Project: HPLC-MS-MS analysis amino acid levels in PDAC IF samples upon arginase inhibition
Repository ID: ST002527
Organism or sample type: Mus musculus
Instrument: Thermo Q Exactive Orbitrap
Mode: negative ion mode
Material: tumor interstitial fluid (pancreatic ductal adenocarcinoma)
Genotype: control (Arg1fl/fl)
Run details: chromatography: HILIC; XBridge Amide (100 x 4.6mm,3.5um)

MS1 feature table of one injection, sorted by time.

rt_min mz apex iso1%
3.81 253.2175 1.4e7 17
3.81 347.2593 1.2e6 24
3.81 267.1141 8.1e5 21
3.83 271.2279 2.4e6 16
3.83 271.0614 1.3e6 16
3.83 241.2173 1.2e6 19
3.85 227.2018 8.1e6 12
3.85 212.0024 6.9e6 8
3.85 60.0170 5.4e6 -
3.85 343.2284 1.6e6 24
3.85 251.2018 1.5e6 21
3.85 353.2104 8.4e5 23
3.88 225.1861 3.1e6 15
3.88 249.1862 2.1e6 16
3.88 213.9640 1.2e6 7
3.88 355.2048 1.1e6 18
3.88 165.9792 8.7e5 9
3.88 134.8948 8.3e5 -
3.90 319.2282 1.6e7 21
3.90 297.2436 1.3e6 22
3.90 321.2439 8.5e5 21
3.92 144.0456 1.2e7 8
3.92 223.1705 3.4e6 14
3.97 60.0171 4.9e6 -
3.97 119.0352 3.1e6 -
3.97 199.1705 1.6e6 13
4.00 295.2280 4.8e6 17
4.00 269.2123 2.7e6 15
4.00 121.0296 2.1e6 8
4.00 401.0413 1.5e6 13
4.00 293.2123 9.8e5 -
4.00 305.1607 9.5e5 14
4.02 197.1548 1.4e6 10
4.05 267.1967 4.8e6 15
4.05 61.0180 2.9e6 -
4.07 112.9856 3.9e6 2
4.07 123.0452 7.3e5 7
4.10 279.1968 5.8e6 17
4.10 119.0350 3.5e6 -
4.10 243.1966 2.4e6 13
4.10 195.1392 8.7e5 12
4.12 241.1810 9.5e6 15
4.12 89.0247 6.9e6 -
4.15 118.0412 5.6e6 4
4.15 146.9085 1.5e6 -
4.15 155.8743 1.3e6 -
4.15 88.0407 9.9e5 -
4.15 178.8806 6.8e5 -
4.15 157.8722 6.6e5 -
4.17 239.1654 1.9e7 15
4.17 123.9021 1.7e6 -
4.17 360.7150 7.2e5 -
4.22 60.0172 3.8e6 -
4.22 237.1497 1.2e6 13
4.22 125.9001 7.8e5 -
4.22 169.1236 7.7e5 9
4.24 385.2002 1.2e7 17
4.24 89.0247 9.2e6 -
4.24 236.0785 4.5e6 8
4.24 215.1653 4.2e6 12
4.24 188.1116 1.1e6 10
4.24 157.1235 8.6e5 8
4.26 213.1498 5.1e6 12
4.26 61.0180 2.5e6 -
4.26 351.2181 2.0e6 19
4.26 187.1341 1.5e6 10
4.26 239.0327 1.3e6 7
4.29 214.9883 1.3e6 5
4.34 217.0031 3.9e6 6
4.34 130.0874 2.4e6 -
4.34 116.0717 1.5e6 -
4.34 88.0407 1.1e6 -
4.41 82.9545 1.5e6 -
4.43 61.9883 2.2e6 -
4.43 65.0145 2.1e6 -
4.51 89.0247 1.1e7 -
4.51 156.9909 7.9e6 -
4.51 129.0558 3.6e6 -
4.55 126.9051 9.7e6 -
4.55 88.0407 1.1e6 -
4.58 89.0247 1.1e7 -
4.58 146.9660 1.3e6 -
4.65 65.0145 2.3e6 -
4.65 155.8742 7.8e5 -
4.72 129.0558 5.8e6 -
4.72 61.9883 4.2e6 -
4.77 89.0247 9.2e6 -
4.90 254.9817 1.9e6 5
4.90 146.9660 1.9e6 -
4.92 61.9882 5.1e6 -
4.92 129.0194 7.3e5 -
4.94 130.0874 2.1e6 -
5.02 61.0180 2.5e6 -
5.04 65.0145 2.6e6 -
5.16 136.8918 1.2e6 -
5.21 236.0048 3.3e6 6
5.24 61.0180 2.4e6 -
5.36 134.8947 6.8e6 -
5.36 136.8918 2.3e6 -
5.36 158.9391 7.6e5 -
5.36 135.8948 7.4e5 5
5.41 61.0180 2.4e6 -
5.46 108.9019 1.3e6 -
5.46 116.9725 1.0e6 -
5.46 110.8990 9.0e5 -
5.46 92.9280 7.2e5 -
5.48 208.9859 1.2e7 6
5.48 233.0303 7.1e6 8
5.48 129.0195 4.3e6 5
5.48 116.9286 2.4e6 -
5.48 155.0018 2.0e6 2
5.48 128.0354 1.4e6 -
5.48 132.9465 1.1e6 -
5.51 416.0224 1.9e6 9
5.51 173.0092 7.0e5 5
5.53 239.1653 8.1e6 13
5.53 236.0785 6.9e6 7
5.53 241.1809 3.6e6 13
5.53 188.1115 1.7e6 8
5.53 248.0799 1.5e6 24
5.53 265.0748 1.4e6 8
5.53 303.0723 1.4e6 13
5.53 243.1964 9.9e5 12
5.55 129.0558 4.8e7 7
5.55 385.2000 1.5e7 17
5.55 187.1341 4.6e6 9
5.55 213.1497 4.5e6 12
5.55 60.0171 3.7e6 -
5.55 215.1653 3.1e6 11
5.55 188.9516 1.2e6 7
5.55 297.1344 1.0e6 17
5.55 357.1557 9.6e5 18
5.55 185.1184 8.4e5 10
5.55 165.0922 6.6e5 -
5.58 351.2180 5.6e6 21
5.60 171.1028 7.0e5 9
5.60 115.0764 6.6e5 5
5.63 133.9918 8.0e5 -
5.65 135.0123 4.4e6 4
5.65 285.1820 2.6e6 12
5.68 261.1375 3.6e6 10
5.75 115.0401 1.0e7 5
5.75 60.0171 3.5e6 -
5.75 289.0565 1.8e6 11
5.75 149.0609 1.1e6 9
5.82 135.0452 5.7e6 8
5.82 188.0718 1.6e6 11
5.82 374.2219 1.6e6 16
5.84 125.0357 1.3e7 5
5.87 88.0407 9.6e5 -
5.89 159.1027 2.0e6 7
5.92 65.0145 2.5e6 -
5.96 60.0171 3.4e6 -
5.96 65.0145 2.4e6 -
5.96 210.1037 1.6e6 12
5.96 117.0459 1.0e6 -
5.99 61.0180 2.4e6 -
6.04 80.9171 1.1e6 -
6.04 78.9191 1.0e6 -
6.06 487.3057 3.4e6 24
6.06 116.0717 1.2e6 -
6.13 80.9171 2.8e6 -
6.13 88.0407 9.8e5 -
6.16 111.0200 1.3e7 -
6.16 121.0295 3.1e6 7
6.16 241.0829 1.3e6 10
6.16 301.1041 9.5e5 14
6.18 277.0597 3.6e6 9
6.21 321.0093 2.9e6 10
6.21 88.0407 1.1e6 -
6.23 252.9353 5.2e6 6
6.23 128.0354 1.4e6 -
6.26 111.0200 6.0e7 5
6.26 80.9171 1.2e7 -
6.26 78.9191 1.2e7 -
6.26 89.0247 9.2e6 -
6.28 131.0714 1.2e6 5
6.30 465.1663 9.5e6 17
6.30 134.8947 8.1e5 -
6.32 89.0247 1.1e7 -
6.32 61.0180 2.2e6 -
6.32 270.9457 6.6e5 7
6.35 78.9191 1.1e7 -
6.37 306.9936 1.1e6 11
6.42 263.0439 3.7e6 8
6.45 217.0030 3.4e6 6
6.45 87.0090 8.8e5 -
6.52 130.0874 2.2e6 -
6.52 291.0722 1.5e6 13
6.52 172.0981 8.7e5 8
6.52 83.0254 7.4e5 -
6.54 117.0557 1.7e7 5
6.54 178.0511 3.7e6 8
6.54 131.0714 1.6e6 6
6.56 89.0247 1.8e7 -
6.56 61.9882 3.2e6 -
6.56 71.0139 7.2e5 -
6.56 123.9021 7.1e5 -
6.59 87.0090 4.0e7 3
6.59 261.0251 8.9e6 9
6.59 90.0189 1.0e6 -
6.61 208.9859 2.8e7 7
6.61 279.0358 4.0e6 9
6.61 133.0507 2.4e6 4
6.61 191.0198 1.9e6 7
6.64 142.9986 1.9e7 5
6.64 173.0092 1.4e7 6
6.64 99.0087 5.0e6 3
6.64 61.0180 2.3e6 -
6.64 278.0518 7.2e5 10
6.64 236.0047 6.5e5 -
6.66 129.0194 5.4e6 5
6.66 111.0088 2.8e6 5
6.66 112.9880 1.7e6 4
6.66 190.0358 1.7e6 -
6.66 85.0299 1.3e6 4
6.68 226.0125 6.1e6 6
6.68 71.0139 2.4e6 -
6.71 129.0558 1.3e6 -
6.73 119.0350 3.6e6 -
6.73 60.0171 3.5e6 -
6.73 116.0717 1.3e6 -
6.76 155.0018 1.2e6 -
6.78 89.0247 1.7e7 -
6.78 71.0139 3.6e6 3
6.81 137.0357 1.6e6 6
6.83 141.0170 1.7e7 4
6.83 156.9909 1.1e7 -
6.83 166.0180 1.0e6 5
6.83 158.9890 8.0e5 4
6.85 243.0622 8.2e5 8
6.88 135.0313 2.1e7 5
6.88 112.0517 1.0e6 4
6.88 268.1400 7.1e5 11
6.90 89.0247 2.0e7 -
6.90 103.0400 2.7e6 4
6.90 197.8080 8.5e5 -
6.90 96.9696 8.3e5 -
6.92 226.9965 6.8e7 7
6.92 99.0087 4.3e6 -
6.92 134.8948 4.3e6 -
6.92 279.0389 3.7e6 9
6.92 136.8917 1.3e6 -
6.92 145.0143 1.0e6 5
6.92 116.9725 7.8e5 3
6.92 171.0080 7.2e5 -
6.95 244.0956 5.9e6 8
6.95 108.9019 2.0e6 -
6.97 110.8990 1.5e6 -
6.97 208.9347 7.7e5 -
7.02 124.9915 8.0e5 2
7.05 61.9883 1.7e6 -
7.07 117.0194 1.9e6 -
7.07 90.0278 7.4e5 -
7.07 75.0089 6.8e5 -
7.15 117.0194 2.9e6 4
7.15 145.0507 2.0e6 4
7.18 89.0247 3.7e7 10
7.18 128.0354 1.4e7 5
7.18 133.0522 1.5e6 -
7.18 87.0091 1.4e6 -
7.18 116.0354 8.9e5 -
7.20 108.9019 2.1e6 -
7.20 61.9883 2.0e6 -
7.20 142.0510 1.1e6 8
7.23 157.0368 1.7e7 4
7.23 267.0734 3.3e6 9
7.23 129.0194 3.0e6 5
7.23 208.9858 2.4e6 -
7.23 303.0503 2.1e6 12
7.23 92.9280 1.9e6 -
7.23 173.0092 1.7e6 -
7.23 147.0300 1.4e6 -
7.23 208.9347 1.3e6 -
7.23 99.0086 1.2e6 -
7.23 94.9251 1.2e6 -
7.23 300.0397 1.1e6 8
7.23 114.0309 8.4e5 -
7.23 210.9829 7.7e5 -
7.25 226.9965 1.5e7 6
7.25 103.0400 4.9e6 -
7.25 141.0170 3.8e6 4
7.25 125.0011 2.9e6 -
7.25 134.8947 2.5e6 -
7.25 191.0198 2.0e6 6
7.25 60.0171 1.7e6 -
7.25 298.9898 1.5e6 -
7.25 61.0179 1.0e6 -
7.25 226.0125 7.3e5 -
7.25 111.0087 7.2e5 -
7.25 136.8916 7.1e5 -
7.27 203.0827 1.8e6 10
7.27 156.9909 1.8e6 -
7.27 206.0459 6.7e5 14
7.30 174.0990 1.1e7 -
7.30 218.1034 1.0e7 9
7.30 164.0718 7.6e6 10
7.30 254.0800 3.8e6 9
7.30 171.0275 1.6e6 -
7.30 197.8079 8.7e5 -
7.30 173.0957 7.9e5 -
7.32 89.0247 1.5e9 3
7.32 151.0262 3.7e7 5
7.32 221.0123 1.1e7 4
7.32 125.0010 6.7e6 2
7.32 146.9830 1.8e6 -
7.32 162.9570 1.6e6 -
7.34 187.0420 6.4e7 6
7.34 90.0277 5.3e7 1
7.34 186.0456 1.6e7 7
7.34 179.0561 8.0e6 7
7.34 103.0399 7.6e6 4
7.34 201.0382 4.1e6 7
7.34 217.0119 3.4e6 8
7.34 130.0509 2.3e6 5
7.34 293.0334 2.2e6 11
7.34 71.0139 1.1e6 -
7.37 89.0246 1.6e9 3
7.37 87.0091 2.3e6 -
7.37 89.4173 6.7e5 -
7.42 89.0472 5.4e6 4
7.42 89.0013 3.3e6 -
7.42 115.0207 1.1e6 -
7.42 89.0367 7.1e5 -
7.44 199.0378 5.8e6 6
7.44 111.0199 1.3e6 -
7.44 157.0118 1.2e6 -
7.44 253.0928 1.0e6 10
7.44 241.0846 8.9e5 -
7.44 172.9858 7.9e5 -
7.46 209.0666 1.6e6 6
7.46 91.0037 1.5e6 -
7.46 187.0492 6.7e5 -
7.51 112.9856 1.2e6 -
7.51 223.0823 1.0e6 11
7.55 89.0246 6.2e8 2
7.55 127.0013 3.3e6 -
7.58 137.1045 3.2e7 0
7.58 130.0873 2.8e7 6
7.58 136.1012 1.0e6 -
7.58 152.9958 7.8e5 -
7.65 89.0246 3.2e8 -
7.65 142.9752 1.8e6 -
7.67 75.0089 8.4e6 2
7.67 256.0593 3.9e6 8
7.67 60.0170 1.3e6 -
7.67 258.0748 1.1e6 9
7.70 154.0576 2.5e7 0
7.70 148.0438 1.5e7 5
7.70 153.0542 1.0e6 -
7.72 60.0172 1.5e6 -
7.72 187.0379 1.5e6 6
7.77 75.0089 8.6e6 2
7.77 146.0459 4.7e6 4
7.77 151.0612 1.7e6 5
7.77 134.0492 8.2e5 -
7.82 128.0353 2.7e7 5
7.82 134.0492 1.6e6 -
7.88 190.0939 1.2e7 -
7.88 180.0667 7.6e6 -
7.88 217.0029 1.5e6 7
7.88 187.0976 1.3e6 9
7.88 146.0822 9.6e5 6
7.88 272.0541 7.3e5 7
7.88 189.0905 6.6e5 -
7.91 215.0328 1.7e6 7
7.93 89.0246 1.7e8 -
7.96 116.0717 5.1e7 5
7.96 122.0856 3.1e7 0
7.96 121.0822 9.8e5 -
7.98 60.0171 2.0e6 -
7.98 125.0067 1.7e6 -
7.98 88.0407 1.2e6 -
7.98 286.9779 9.6e5 -
7.98 271.0037 7.5e5 -
7.98 125.0044 7.0e5 -
7.98 206.0104 6.9e5 -
8.00 124.0073 2.4e8 0
8.00 249.0220 9.1e6 3
8.00 125.0106 5.1e6 -
8.00 105.0193 4.2e6 3
8.00 61.0179 1.3e6 -
8.00 79.9573 1.3e6 -
8.05 165.0193 1.3e6 9
8.05 149.0455 1.1e6 7
8.05 121.0295 8.7e5 9
8.10 306.0865 7.0e5 10
8.12 135.0299 2.1e7 4
8.12 90.0278 5.5e6 -
8.12 103.0400 1.7e6 -
8.12 175.0248 8.7e5 7
8.15 114.0560 2.2e7 5
8.15 120.0699 1.3e7 -
8.15 245.0430 1.1e6 5
8.17 130.0873 6.5e6 -
8.17 181.0718 4.7e6 5
8.17 85.0298 4.0e6 -
8.17 217.0482 3.5e6 6
8.17 131.0349 3.1e6 4
8.17 304.0708 9.6e5 7
